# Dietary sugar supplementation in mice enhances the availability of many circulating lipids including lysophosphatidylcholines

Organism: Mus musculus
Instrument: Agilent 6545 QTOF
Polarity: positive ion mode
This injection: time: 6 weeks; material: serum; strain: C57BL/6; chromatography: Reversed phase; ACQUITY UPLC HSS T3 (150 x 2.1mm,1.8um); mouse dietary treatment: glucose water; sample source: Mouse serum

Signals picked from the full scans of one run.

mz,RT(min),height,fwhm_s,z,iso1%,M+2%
566.6,18.95,6.9e2,7,1,55,-
799.7,18.95,6.0e2,8,-,-,-
264.9,18.95,4.1e2,12,-,-,-
653.7,18.95,3.8e2,4,-,-,-
704.5,18.95,3.8e2,20,-,-,-
808.7,18.96,9.4e2,2,1,57,-
559.4,18.96,9.1e2,5,-,-,-
369.4,18.96,5.3e2,8,-,-,-
554.5,18.96,4.3e2,5,-,-,-
802.6,18.97,3.4e2,3,-,-,-
484.4,18.98,3.6e2,10,-,-,-
159.0,18.98,3.1e2,6,-,-,-
788.6,18.99,1.3e3,4,-,-,-
691.5,18.99,3.2e2,3,-,-,-
805.6,19.00,3.7e2,2,-,-,-
288.9,19.01,3.1e2,7,-,-,-
610.5,19.03,1.3e3,6,1,57,-
632.5,19.04,3.3e2,3,-,-,-
242.9,19.05,6.8e2,15,-,-,-
575.5,19.05,3.4e2,2,-,-,-
631.5,19.06,8.9e2,6,-,-,-
844.7,19.06,5.3e2,6,-,-,-
776.7,19.07,4.4e2,5,-,-,-
866.7,19.08,1.0e3,6,1,51,-
805.6,19.08,5.5e2,5,-,-,-
840.7,19.09,4.6e2,5,-,-,-
830.6,19.10,8.0e2,5,1,49,-
852.6,19.11,4.2e2,6,-,-,-
788.6,19.12,7.9e2,11,-,-,-
936.7,19.12,6.9e2,3,-,-,-
848.6,19.12,6.0e2,13,-,-,-
780.7,19.12,4.5e2,2,-,-,-
793.8,19.12,4.3e2,4,-,-,-
337.3,19.12,3.8e2,7,-,-,-
675.6,19.12,3.7e2,4,-,-,-
780.6,19.12,3.7e2,4,-,-,-
714.6,19.13,1.7e3,5,-,-,-
339.3,19.13,4.0e2,5,-,-,-
848.6,19.14,1.3e3,6,1,46,-
369.4,19.14,5.4e2,10,-,-,-
